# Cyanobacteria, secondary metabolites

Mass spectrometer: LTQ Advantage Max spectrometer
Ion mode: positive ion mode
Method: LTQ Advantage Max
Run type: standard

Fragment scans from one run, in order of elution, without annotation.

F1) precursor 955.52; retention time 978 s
MZ | Abund
--- | ---
580.399 | 0.473
581.453 | 0.169
620.383 | 0.173
666.461 | 0.411
775.414 | 1.000
776.515 | 0.382
793.367 | 0.228
794.483 | 0.160
923.501 | 0.166
937.505 | 0.296

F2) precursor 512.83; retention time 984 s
MZ | Abund
--- | ---
274.125 | 0.246
404.497 | 0.236
442.323 | 0.556
443.069 | 0.196
448.985 | 0.530
455.506 | 0.453
490.809 | 1.000
499.529 | 0.350
503.308 | 0.246
504.132 | 0.279

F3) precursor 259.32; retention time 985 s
MZ | Abund
--- | ---
114.137 | 0.129
119.057 | 0.237
156.816 | 0.115
175.127 | 0.456
201.064 | 0.261
203.022 | 0.539
215.082 | 0.127
241.204 | 1.000
242.100 | 0.613
251.764 | 0.396

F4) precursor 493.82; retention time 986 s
MZ | Abund
--- | ---
164.128 | 0.738
334.123 | 0.394
397.786 | 1.000
399.084 | 0.287
408.382 | 0.539
422.769 | 0.378
430.303 | 0.776
436.755 | 0.258
483.451 | 0.498
484.377 | 0.416

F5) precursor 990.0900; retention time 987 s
MZ | Abund
--- | ---
838.412 | 0.239
858.329 | 0.259
862.293 | 0.254
888.384 | 0.344
903.564 | 0.403
905.646 | 0.380
961.565 | 0.504
963.530 | 0.274
971.499 | 1.000
973.655 | 0.221

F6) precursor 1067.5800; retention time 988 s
MZ | Abund
--- | ---
528.375 | 0.066
536.433 | 0.053
639.340 | 0.045
770.459 | 1.000
771.470 | 0.313
895.510 | 0.066
923.312 | 0.055
941.521 | 0.045
1049.565 | 0.113
1050.516 | 0.076

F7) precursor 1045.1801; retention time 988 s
MZ | Abund
--- | ---
520.362 | 0.058
829.455 | 0.073
857.842 | 0.064
867.568 | 1.000
868.584 | 0.683
869.343 | 0.119
869.974 | 0.104
937.615 | 0.284
938.574 | 0.112
1027.592 | 0.093

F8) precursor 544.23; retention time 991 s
MZ | Abund
--- | ---
276.763 | 0.144
386.290 | 0.051
395.224 | 1.000
395.930 | 0.385
442.948 | 0.104
457.985 | 0.065
466.213 | 0.048
480.492 | 0.061
534.812 | 0.471
535.532 | 0.271

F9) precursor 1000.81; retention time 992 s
MZ | Abund
--- | ---
565.350 | 0.536
566.392 | 0.856
567.403 | 0.281
651.478 | 0.378
652.479 | 1.000
653.532 | 0.346
680.485 | 0.288
793.522 | 0.365
915.604 | 0.438
956.490 | 0.323

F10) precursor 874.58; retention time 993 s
MZ | Abund
--- | ---
281.223 | 0.945
370.230 | 0.092
469.272 | 0.052
497.337 | 0.929
536.358 | 0.111
554.316 | 0.117
649.502 | 0.664
667.260 | 1.000
668.360 | 0.054
856.422 | 0.395

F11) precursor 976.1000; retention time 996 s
MZ | Abund
--- | ---
824.073 | 0.191
824.764 | 0.280
846.573 | 0.274
850.634 | 0.377
876.548 | 0.215
891.567 | 0.781
907.597 | 0.218
949.086 | 0.218
949.704 | 1.000
959.456 | 0.729

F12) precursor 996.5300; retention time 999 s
MZ | Abund
--- | ---
565.415 | 0.197
651.432 | 0.169
834.569 | 0.260
835.500 | 0.194
863.342 | 0.136
882.584 | 0.690
893.593 | 0.120
935.502 | 0.127
952.342 | 1.000
963.544 | 0.351

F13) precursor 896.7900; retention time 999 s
MZ | Abund
--- | ---
527.413 | 0.223
548.330 | 0.234
576.326 | 0.139
594.435 | 1.000
595.393 | 0.323
610.343 | 0.164
680.468 | 0.644
681.471 | 0.242
689.370 | 0.124
794.513 | 0.227

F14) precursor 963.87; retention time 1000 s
MZ | Abund
--- | ---
526.459 | 0.282
593.410 | 1.000
594.450 | 0.268
609.430 | 0.201
616.408 | 0.277
679.483 | 0.864
680.617 | 0.262
793.511 | 0.199
810.540 | 0.175
820.491 | 0.200

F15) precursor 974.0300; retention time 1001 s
MZ | Abund
--- | ---
785.644 | 0.082
812.517 | 0.143
886.522 | 0.120
887.548 | 1.000
888.543 | 0.200
914.841 | 0.096
915.607 | 0.530
916.720 | 0.147
955.516 | 0.239
956.511 | 0.102

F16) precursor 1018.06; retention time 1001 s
MZ | Abund
--- | ---
542.972 | 0.086
544.496 | 0.076
674.344 | 1.000
704.308 | 0.158
705.218 | 0.118
706.336 | 0.233
802.238 | 0.148
957.270 | 0.090
973.378 | 0.595
974.360 | 0.215

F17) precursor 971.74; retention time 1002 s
MZ | Abund
--- | ---
583.495 | 0.098
783.510 | 0.241
784.619 | 0.089
810.581 | 0.161
884.984 | 0.290
885.630 | 1.000
886.571 | 0.498
913.013 | 0.154
913.627 | 0.531
914.553 | 0.293

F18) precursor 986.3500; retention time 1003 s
MZ | Abund
--- | ---
497.495 | 0.074
512.612 | 0.066
578.215 | 0.098
667.179 | 0.069
858.408 | 0.123
872.387 | 0.063
941.402 | 0.061
966.945 | 0.065
967.560 | 1.000
968.534 | 0.326

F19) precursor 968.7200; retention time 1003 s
MZ | Abund
--- | ---
594.403 | 0.404
666.438 | 0.112
680.436 | 0.302
780.472 | 0.166
807.422 | 0.160
882.561 | 1.000
883.555 | 0.467
892.570 | 0.113
910.550 | 0.635
911.617 | 0.276

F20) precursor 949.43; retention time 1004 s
MZ | Abund
--- | ---
591.550 | 0.278
604.325 | 0.288
663.455 | 1.000
677.513 | 0.285
759.499 | 0.369
775.528 | 0.287
863.553 | 0.309
906.553 | 0.382
921.642 | 0.346
932.628 | 0.320

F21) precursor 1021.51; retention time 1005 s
MZ | Abund
--- | ---
674.274 | 1.000
709.500 | 0.268
805.450 | 0.116
868.651 | 0.108
935.604 | 0.220
936.617 | 0.113
977.384 | 0.157
993.459 | 0.283
994.519 | 0.138
1003.643 | 0.172

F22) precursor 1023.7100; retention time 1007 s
MZ | Abund
--- | ---
674.356 | 0.336
675.342 | 0.702
893.487 | 0.648
894.526 | 0.344
936.506 | 0.684
994.560 | 0.750
995.578 | 1.000
996.556 | 0.502
1004.576 | 0.542
1005.556 | 0.410

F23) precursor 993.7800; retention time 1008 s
MZ | Abund
--- | ---
840.552 | 0.539
862.570 | 0.531
863.466 | 0.407
907.553 | 1.000
908.478 | 0.392
923.362 | 0.527
936.305 | 0.351
965.641 | 0.902
966.780 | 0.446
975.479 | 0.527

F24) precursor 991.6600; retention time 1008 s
MZ | Abund
--- | ---
838.562 | 0.576
860.513 | 0.459
864.551 | 0.528
905.474 | 1.000
906.518 | 0.508
962.629 | 0.512
963.652 | 0.898
964.625 | 0.557
972.562 | 0.526
973.544 | 0.772

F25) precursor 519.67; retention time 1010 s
MZ | Abund
--- | ---
307.096 | 0.151
398.478 | 0.484
442.756 | 0.135
444.848 | 0.181
453.710 | 0.782
470.531 | 0.166
505.371 | 0.275
506.262 | 0.774
510.310 | 1.000
511.072 | 0.717

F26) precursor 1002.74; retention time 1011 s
MZ | Abund
--- | ---
875.458 | 0.143
887.865 | 0.068
888.650 | 0.146
889.400 | 0.144
956.903 | 0.068
958.622 | 0.250
969.507 | 0.095
970.565 | 0.098
983.677 | 0.187
984.526 | 1.000

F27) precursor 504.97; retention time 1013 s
MZ | Abund
--- | ---
340.397 | 0.268
396.223 | 0.122
397.069 | 0.099
404.694 | 0.120
438.922 | 1.000
439.965 | 0.616
490.478 | 0.121
491.581 | 0.226
495.511 | 0.858
496.445 | 0.222

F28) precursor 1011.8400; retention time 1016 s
MZ | Abund
--- | ---
521.437 | 0.409
565.312 | 0.488
566.302 | 1.000
567.423 | 0.502
652.447 | 0.754
653.599 | 0.655
768.597 | 0.461
868.119 | 0.469
899.663 | 0.634
992.558 | 0.444

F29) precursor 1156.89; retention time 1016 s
MZ | Abund
--- | ---
765.760 | 0.064
929.838 | 0.077
1007.726 | 0.074
1026.946 | 0.149
1041.309 | 0.166
1042.296 | 1.000
1043.491 | 0.293
1044.399 | 0.076
1115.056 | 0.069
1136.885 | 0.109

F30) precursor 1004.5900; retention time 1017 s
MZ | Abund
--- | ---
583.429 | 0.141
783.348 | 0.121
883.589 | 0.764
889.471 | 0.148
891.464 | 0.141
918.578 | 0.406
946.508 | 1.000
959.447 | 0.158
969.688 | 0.229
985.560 | 0.709

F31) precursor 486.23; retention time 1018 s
MZ | Abund
--- | ---
227.205 | 0.053
305.107 | 0.037
387.098 | 0.103
388.163 | 0.055
389.027 | 0.045
400.372 | 0.065
405.120 | 0.050
415.114 | 1.000
428.910 | 0.055
429.731 | 0.069

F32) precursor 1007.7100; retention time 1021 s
MZ | Abund
--- | ---
565.346 | 0.213
626.432 | 0.280
693.483 | 1.000
694.598 | 0.237
765.521 | 0.388
779.523 | 0.961
780.521 | 0.284
921.524 | 0.445
979.512 | 0.618
989.511 | 0.669

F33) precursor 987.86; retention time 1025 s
MZ | Abund
--- | ---
513.441 | 0.104
667.334 | 0.077
689.390 | 0.091
840.777 | 0.072
860.255 | 0.113
874.018 | 0.095
874.671 | 0.132
943.380 | 0.070
968.983 | 0.104
969.682 | 1.000

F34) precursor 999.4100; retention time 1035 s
MZ | Abund
--- | ---
497.213 | 0.072
592.295 | 0.277
649.520 | 0.083
667.285 | 0.138
783.349 | 0.076
858.261 | 0.056
872.275 | 0.147
886.375 | 0.081
955.336 | 0.142
981.526 | 1.000

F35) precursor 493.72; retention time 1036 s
MZ | Abund
--- | ---
164.164 | 0.670
281.142 | 0.038
356.138 | 0.049
387.331 | 0.042
388.848 | 0.071
397.687 | 1.000
398.374 | 0.090
408.205 | 0.156
408.836 | 0.063
423.328 | 0.128

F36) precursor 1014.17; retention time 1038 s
MZ | Abund
--- | ---
486.449 | 0.251
713.408 | 0.735
840.302 | 0.330
882.634 | 0.282
885.359 | 0.526
975.152 | 0.523
985.782 | 0.388
993.149 | 0.832
994.461 | 0.839
995.679 | 1.000

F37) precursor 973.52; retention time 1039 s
MZ | Abund
--- | ---
654.478 | 0.604
842.554 | 0.674
858.739 | 0.701
859.467 | 0.801
860.663 | 1.000
887.549 | 0.574
888.628 | 0.703
945.845 | 0.521
946.638 | 0.731
955.666 | 0.588

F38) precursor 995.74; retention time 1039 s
MZ | Abund
--- | ---
840.748 | 0.322
841.627 | 0.381
862.747 | 0.340
863.609 | 0.321
893.620 | 0.300
907.698 | 0.332
908.629 | 0.888
966.625 | 1.000
967.617 | 0.295
976.604 | 0.870

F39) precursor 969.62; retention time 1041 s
MZ | Abund
--- | ---
497.273 | 0.036
592.206 | 0.246
649.632 | 0.058
667.321 | 0.086
753.356 | 0.069
828.327 | 0.040
842.422 | 0.100
856.307 | 0.044
925.541 | 0.103
951.568 | 1.000

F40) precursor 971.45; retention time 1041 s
MZ | Abund
--- | ---
592.269 | 0.110
593.221 | 0.139
650.546 | 0.066
667.319 | 0.060
668.363 | 0.113
754.275 | 0.064
843.337 | 0.097
926.409 | 0.111
952.538 | 1.000
953.701 | 0.105

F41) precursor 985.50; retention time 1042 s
MZ | Abund
--- | ---
535.350 | 0.066
564.379 | 0.059
582.361 | 0.046
688.289 | 0.072
719.329 | 0.069
815.326 | 0.065
854.455 | 0.077
858.446 | 0.144
872.336 | 0.132
967.558 | 1.000

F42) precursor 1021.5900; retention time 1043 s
MZ | Abund
--- | ---
684.509 | 0.384
868.537 | 0.601
890.538 | 0.475
894.525 | 0.466
935.456 | 0.922
977.517 | 0.400
993.523 | 1.000
994.517 | 0.740
1003.597 | 0.794
1004.539 | 0.416

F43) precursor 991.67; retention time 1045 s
MZ | Abund
--- | ---
838.551 | 0.560
860.579 | 0.486
864.613 | 0.305
905.554 | 1.000
906.526 | 0.476
921.578 | 0.292
963.632 | 0.892
964.697 | 0.417
973.579 | 0.537
974.620 | 0.304

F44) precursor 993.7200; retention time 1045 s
MZ | Abund
--- | ---
839.663 | 0.562
860.855 | 0.356
861.696 | 0.397
865.606 | 0.404
891.643 | 0.320
906.641 | 0.922
907.597 | 0.285
964.582 | 1.000
965.604 | 0.289
974.559 | 0.715

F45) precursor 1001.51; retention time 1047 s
MZ | Abund
--- | ---
593.311 | 0.117
650.489 | 0.104
667.619 | 0.086
668.431 | 0.105
784.320 | 0.089
873.373 | 0.097
887.417 | 0.144
956.590 | 0.099
982.540 | 1.000
983.656 | 0.163

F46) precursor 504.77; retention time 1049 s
MZ | Abund
--- | ---
383.450 | 0.235
390.410 | 0.093
396.152 | 0.093
424.812 | 0.130
427.968 | 0.105
429.798 | 0.098
439.421 | 0.235
469.248 | 0.131
490.339 | 0.102
495.459 | 1.000

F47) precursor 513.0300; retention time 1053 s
MZ | Abund
--- | ---
202.100 | 0.222
275.106 | 0.171
413.238 | 0.189
424.221 | 0.163
432.793 | 0.166
441.725 | 0.295
446.691 | 0.477
447.650 | 0.190
503.354 | 1.000
504.044 | 0.237

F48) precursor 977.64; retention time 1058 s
MZ | Abund
--- | ---
412.325 | 0.127
596.521 | 0.218
663.389 | 0.884
679.634 | 0.270
749.567 | 1.000
824.440 | 0.194
846.532 | 0.162
891.454 | 0.445
949.591 | 0.472
959.501 | 0.502

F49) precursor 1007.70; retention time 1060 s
MZ | Abund
--- | ---
607.490 | 0.312
626.427 | 0.281
693.474 | 1.000
779.475 | 0.866
780.470 | 0.264
854.500 | 0.234
880.492 | 0.450
921.513 | 0.530
979.555 | 0.596
989.630 | 0.616

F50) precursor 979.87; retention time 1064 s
MZ | Abund
--- | ---
598.558 | 0.255
663.383 | 0.307
664.415 | 0.787
665.380 | 0.911
750.653 | 0.618
751.544 | 0.900
865.600 | 0.274
893.568 | 0.681
951.584 | 0.906
961.593 | 1.000

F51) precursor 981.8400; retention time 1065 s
MZ | Abund
--- | ---
320.114 | 0.379
496.743 | 1.000
497.456 | 0.503
599.214 | 0.433
667.599 | 0.446
838.502 | 0.506
868.518 | 0.990
895.251 | 0.554
953.699 | 0.495
963.512 | 0.881

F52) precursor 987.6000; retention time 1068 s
MZ | Abund
--- | ---
535.426 | 0.135
565.433 | 0.164
583.414 | 0.070
688.788 | 0.116
815.906 | 0.231
855.482 | 0.188
873.507 | 0.170
874.598 | 0.115
943.266 | 0.130
968.545 | 1.000

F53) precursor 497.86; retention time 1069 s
MZ | Abund
--- | ---
281.165 | 0.079
348.198 | 0.118
383.298 | 1.000
383.900 | 0.359
421.013 | 0.106
432.531 | 0.175
440.525 | 0.210
483.400 | 0.078
488.301 | 0.455
489.107 | 0.188

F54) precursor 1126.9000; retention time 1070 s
MZ | Abund
--- | ---
855.577 | 0.141
866.553 | 0.081
968.482 | 0.077
994.948 | 0.081
1008.629 | 0.189
1011.328 | 0.139
1012.222 | 1.000
1012.973 | 0.184
1013.661 | 0.161
1083.930 | 0.088

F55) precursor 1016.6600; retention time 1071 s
MZ | Abund
--- | ---
516.400 | 0.299
583.412 | 1.000
584.441 | 0.188
599.338 | 0.241
651.439 | 0.211
669.492 | 0.969
670.469 | 0.184
679.436 | 0.463
800.430 | 0.195
810.482 | 0.414

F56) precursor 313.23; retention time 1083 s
MZ | Abund
--- | ---
90.884 | 0.157
131.066 | 0.075
149.022 | 0.429
204.107 | 0.128
204.825 | 1.000
238.015 | 0.089
238.784 | 0.061
304.292 | 0.100

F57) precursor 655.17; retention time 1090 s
MZ | Abund
--- | ---
412.342 | 1.000
413.344 | 0.381
523.184 | 0.861
524.384 | 0.625
541.449 | 0.279
542.454 | 0.454
564.419 | 0.277
636.292 | 0.669
637.244 | 0.698
637.866 | 0.669

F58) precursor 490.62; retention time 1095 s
MZ | Abund
--- | ---
155.020 | 0.096
175.977 | 0.511
250.090 | 0.057
252.081 | 1.000
253.198 | 0.105
306.113 | 0.124
307.260 | 0.055
336.180 | 0.103
462.301 | 0.172
463.322 | 0.059

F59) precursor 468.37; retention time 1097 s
MZ | Abund
--- | ---
154.115 | 0.034
228.016 | 0.039
230.179 | 0.676
336.085 | 0.111
436.204 | 0.036
450.196 | 1.000

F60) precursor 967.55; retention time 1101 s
MZ | Abund
--- | ---
594.484 | 0.164
680.477 | 0.110
725.398 | 0.271
743.321 | 0.440
806.437 | 0.110
810.544 | 0.302
828.361 | 1.000
896.687 | 0.108
905.374 | 0.432
949.355 | 0.779

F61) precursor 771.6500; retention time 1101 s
MZ | Abund
--- | ---
287.304 | 0.065
331.249 | 0.089
419.322 | 0.160
479.384 | 0.074
507.363 | 0.251
523.380 | 0.142
645.431 | 0.119
685.448 | 1.000
686.452 | 0.382
699.502 | 0.090

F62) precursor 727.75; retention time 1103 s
MZ | Abund
--- | ---
287.169 | 0.062
331.191 | 0.056
375.375 | 0.160
435.266 | 0.071
463.334 | 0.277
479.332 | 0.111
601.323 | 0.144
641.389 | 1.000
642.434 | 0.307
655.435 | 0.073

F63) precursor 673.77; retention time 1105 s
MZ | Abund
--- | ---
338.180 | 0.414
339.215 | 0.051
435.216 | 1.000
436.296 | 0.196
490.269 | 0.069
491.262 | 0.033
519.388 | 0.033

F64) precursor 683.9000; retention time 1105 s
MZ | Abund
--- | ---
243.046 | 0.074
287.128 | 0.101
331.177 | 0.126
391.265 | 0.085
419.271 | 0.279
435.307 | 0.081
463.350 | 0.082
557.451 | 0.216
597.373 | 1.000
598.410 | 0.311

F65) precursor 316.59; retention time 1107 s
MZ | Abund
--- | ---
105.980 | 1.000
255.274 | 0.535
298.306 | 0.158

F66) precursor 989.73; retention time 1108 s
MZ | Abund
--- | ---
607.507 | 0.459
808.488 | 0.659
809.539 | 0.282
850.384 | 0.374
856.488 | 0.268
876.499 | 0.630
903.516 | 0.490
919.512 | 0.366
961.565 | 1.000
962.655 | 0.557

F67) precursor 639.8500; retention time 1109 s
MZ | Abund
--- | ---
243.114 | 0.078
271.175 | 0.092
287.205 | 0.151
347.229 | 0.062
375.256 | 0.259
391.210 | 0.095
513.372 | 0.261
553.367 | 1.000
554.372 | 0.273
567.438 | 0.097

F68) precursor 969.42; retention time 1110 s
MZ | Abund
--- | ---
497.168 | 0.057
592.208 | 0.227
649.505 | 0.082
667.340 | 0.098
753.261 | 0.068
828.364 | 0.031
842.275 | 0.133
856.295 | 0.073
925.385 | 0.124
951.547 | 1.000

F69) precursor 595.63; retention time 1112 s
MZ | Abund
--- | ---
243.113 | 0.111
271.154 | 0.075
331.184 | 0.258
347.270 | 0.103
375.274 | 0.077
469.317 | 0.387
470.415 | 0.112
509.302 | 1.000
510.301 | 0.246
523.341 | 0.075

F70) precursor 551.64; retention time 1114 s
MZ | Abund
--- | ---
199.062 | 0.160
271.304 | 0.144
287.111 | 0.356
303.102 | 0.102
331.195 | 0.072
425.291 | 0.673
426.281 | 0.161
465.248 | 1.000
466.337 | 0.250
479.282 | 0.108

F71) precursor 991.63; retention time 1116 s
MZ | Abund
--- | ---
838.611 | 0.576
860.541 | 0.496
864.538 | 0.345
905.494 | 1.000
906.569 | 0.444
921.550 | 0.301
963.583 | 0.899
964.581 | 0.442
973.526 | 0.666
974.660 | 0.312

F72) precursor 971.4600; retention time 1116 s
MZ | Abund
--- | ---
592.257 | 0.117
593.233 | 0.134
650.671 | 0.048
668.359 | 0.087
829.454 | 0.048
843.288 | 0.091
857.366 | 0.048
926.395 | 0.150
952.571 | 1.000
953.718 | 0.306

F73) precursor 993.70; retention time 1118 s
MZ | Abund
--- | ---
839.621 | 0.521
861.557 | 0.469
865.583 | 0.384
891.592 | 0.283
906.585 | 0.945
907.594 | 0.296
922.566 | 0.307
964.605 | 1.000
965.596 | 0.313
974.572 | 0.709

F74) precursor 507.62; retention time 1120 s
MZ | Abund
--- | ---
170.932 | 0.122
243.070 | 0.338
259.252 | 0.088
287.231 | 0.089
381.215 | 1.000
382.264 | 0.190
421.269 | 0.899
422.297 | 0.203
435.287 | 0.076
497.492 | 0.295

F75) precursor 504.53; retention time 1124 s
MZ | Abund
--- | ---
390.083 | 0.193
390.963 | 0.146
427.961 | 0.214
438.718 | 0.958
439.456 | 0.689
469.302 | 0.131
490.182 | 0.134
490.914 | 0.130
495.299 | 1.000
496.101 | 0.721

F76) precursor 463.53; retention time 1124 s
MZ | Abund
--- | ---
185.983 | 0.043
199.047 | 0.231
215.081 | 0.125
243.052 | 0.048
337.215 | 1.000
338.258 | 0.134
377.226 | 0.355
378.238 | 0.090
391.262 | 0.035
392.202 | 0.034

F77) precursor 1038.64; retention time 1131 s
MZ | Abund
--- | ---
527.390 | 0.230
594.379 | 1.000
595.414 | 0.243
610.355 | 0.212
662.441 | 0.251
680.466 | 0.923
681.503 | 0.293
690.473 | 0.481
821.520 | 0.390
896.517 | 0.330

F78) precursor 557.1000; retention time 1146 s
MZ | Abund
--- | ---
220.898 | 0.055
300.860 | 0.099
371.197 | 0.111
472.129 | 0.177
472.844 | 0.084
495.497 | 0.057
523.614 | 0.053
538.525 | 0.195
539.138 | 1.000
540.177 | 0.257

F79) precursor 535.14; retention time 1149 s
MZ | Abund
--- | ---
221.253 | 0.515
365.402 | 0.280
435.409 | 0.462
450.266 | 0.859
464.450 | 0.227
505.835 | 0.246
506.854 | 0.260
507.527 | 1.000
508.572 | 0.264
516.504 | 0.471

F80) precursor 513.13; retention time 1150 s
MZ | Abund
--- | ---
199.078 | 0.294
242.891 | 0.268
286.872 | 0.198
398.216 | 0.261
398.848 | 0.207
428.268 | 0.621
446.878 | 0.328
495.130 | 1.000
496.254 | 0.220
503.499 | 0.860

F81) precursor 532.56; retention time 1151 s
MZ | Abund
--- | ---
232.036 | 0.256
253.836 | 0.254
275.899 | 0.294
297.930 | 0.177
316.156 | 0.280
338.162 | 0.321
360.080 | 0.180
439.380 | 1.000
501.421 | 0.153
523.118 | 0.790

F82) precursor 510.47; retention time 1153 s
MZ | Abund
--- | ---
232.147 | 0.104
254.050 | 0.144
275.900 | 0.136
298.026 | 0.096
315.974 | 0.107
338.074 | 0.158
360.355 | 0.118
417.106 | 0.332
417.803 | 0.101
501.150 | 1.000

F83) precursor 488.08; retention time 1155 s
MZ | Abund
--- | ---
232.123 | 0.071
253.941 | 0.117
275.829 | 0.118
297.870 | 0.066
316.098 | 0.065
337.886 | 0.096
359.950 | 0.085
382.132 | 0.069
395.206 | 0.360
479.135 | 1.000

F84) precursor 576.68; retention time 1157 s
MZ | Abund
--- | ---
176.143 | 0.067
241.065 | 0.398
242.143 | 0.038
338.142 | 1.000
339.263 | 0.139
376.362 | 0.037
392.203 | 0.046
422.290 | 0.050
490.277 | 0.056

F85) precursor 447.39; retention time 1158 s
MZ | Abund
--- | ---
176.782 | 0.184
221.251 | 0.953
340.286 | 0.208
359.301 | 0.144
362.036 | 0.423
362.698 | 1.000
384.424 | 0.217
429.258 | 0.174
430.714 | 0.259
432.164 | 0.199

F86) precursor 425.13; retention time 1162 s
MZ | Abund
--- | ---
133.119 | 0.199
149.924 | 0.094
243.291 | 0.222
286.871 | 0.112
288.802 | 0.185
327.230 | 0.096
333.275 | 0.100
340.723 | 1.000
352.172 | 0.120
407.427 | 0.119

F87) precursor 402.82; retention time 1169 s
MZ | Abund
--- | ---
199.146 | 0.064
220.905 | 0.149
235.177 | 0.104
242.883 | 0.127
283.333 | 0.078
300.964 | 0.048
318.073 | 0.491
333.403 | 0.054
340.358 | 1.000
366.329 | 0.064

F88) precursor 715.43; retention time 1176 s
MZ | Abund
--- | ---
256.954 | 0.305
300.971 | 0.821
309.092 | 0.298
353.111 | 0.293
397.316 | 0.187
539.218 | 0.305
547.188 | 1.000
582.777 | 0.192
671.271 | 0.856
697.416 | 0.240

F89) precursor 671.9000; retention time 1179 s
MZ | Abund
--- | ---
221.040 | 0.270
257.066 | 0.433
282.969 | 0.237
301.045 | 0.866
308.910 | 0.336
352.851 | 0.406
503.118 | 1.000
539.174 | 0.352
583.175 | 0.675
627.118 | 0.666

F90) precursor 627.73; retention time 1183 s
MZ | Abund
--- | ---
212.938 | 0.206
220.997 | 0.366
256.959 | 0.701
265.040 | 0.240
301.006 | 1.000
308.960 | 0.329
371.094 | 0.292
459.091 | 0.985
539.245 | 0.895
583.210 | 0.761

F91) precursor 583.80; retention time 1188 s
MZ | Abund
--- | ---
177.035 | 0.250
220.912 | 0.288
256.885 | 0.528
264.940 | 0.249
282.837 | 0.196
300.996 | 0.899
309.094 | 0.216
415.136 | 1.000
495.291 | 0.467
539.214 | 0.583

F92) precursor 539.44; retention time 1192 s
MZ | Abund
--- | ---
177.020 | 0.458
212.909 | 0.186
221.193 | 0.294
256.881 | 0.742
265.031 | 0.246
300.968 | 0.912
370.700 | 0.245
371.312 | 1.000
451.257 | 0.345
495.289 | 0.424

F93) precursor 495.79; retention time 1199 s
MZ | Abund
--- | ---
177.036 | 0.363
212.785 | 0.137
221.137 | 0.132
257.067 | 0.378
283.065 | 0.152
300.870 | 1.000
309.043 | 0.132
327.190 | 0.991
407.181 | 0.251
451.214 | 0.280

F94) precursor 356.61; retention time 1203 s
MZ | Abund
--- | ---
117.078 | 0.350
131.002 | 0.366
132.999 | 0.815
143.123 | 0.129
159.050 | 0.783
173.019 | 1.000
185.154 | 0.256
223.117 | 0.201
253.207 | 0.147
341.238 | 0.193

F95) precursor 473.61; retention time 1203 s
MZ | Abund
--- | ---
261.179 | 0.106
305.195 | 0.162
373.297 | 0.382
389.051 | 0.077
396.186 | 0.079
400.364 | 0.062
429.266 | 0.078
445.946 | 0.065
455.453 | 0.137
464.266 | 1.000

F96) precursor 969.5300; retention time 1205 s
MZ | Abund
--- | ---
497.225 | 0.057
592.204 | 0.276
649.458 | 0.060
667.366 | 0.100
753.387 | 0.068
842.348 | 0.125
856.465 | 0.049
925.405 | 0.149
951.101 | 0.091
951.704 | 1.000

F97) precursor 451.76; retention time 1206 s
MZ | Abund
--- | ---
133.011 | 0.226
177.032 | 0.298
212.867 | 0.114
220.918 | 0.085
239.040 | 0.068
256.955 | 0.479
283.093 | 1.000
301.122 | 0.320
363.105 | 0.174
407.140 | 0.164

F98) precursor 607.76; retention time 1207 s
MZ | Abund
--- | ---
221.016 | 0.649
242.800 | 0.289
264.986 | 0.542
287.058 | 0.240
311.910 | 0.278
315.027 | 0.243
396.858 | 0.159
421.241 | 0.182
516.128 | 1.000
589.243 | 0.178

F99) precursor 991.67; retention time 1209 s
MZ | Abund
--- | ---
838.649 | 0.495
860.646 | 0.411
864.584 | 0.357
890.538 | 0.384
905.535 | 1.000
906.568 | 0.510
921.462 | 0.355
963.576 | 0.888
964.627 | 0.493
973.589 | 0.681

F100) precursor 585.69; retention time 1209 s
MZ | Abund
--- | ---
177.045 | 0.100
199.013 | 0.230
221.014 | 0.353
243.055 | 0.339
264.959 | 0.292
286.982 | 0.121
308.780 | 0.115
315.016 | 0.144
494.130 | 1.000
567.466 | 0.148
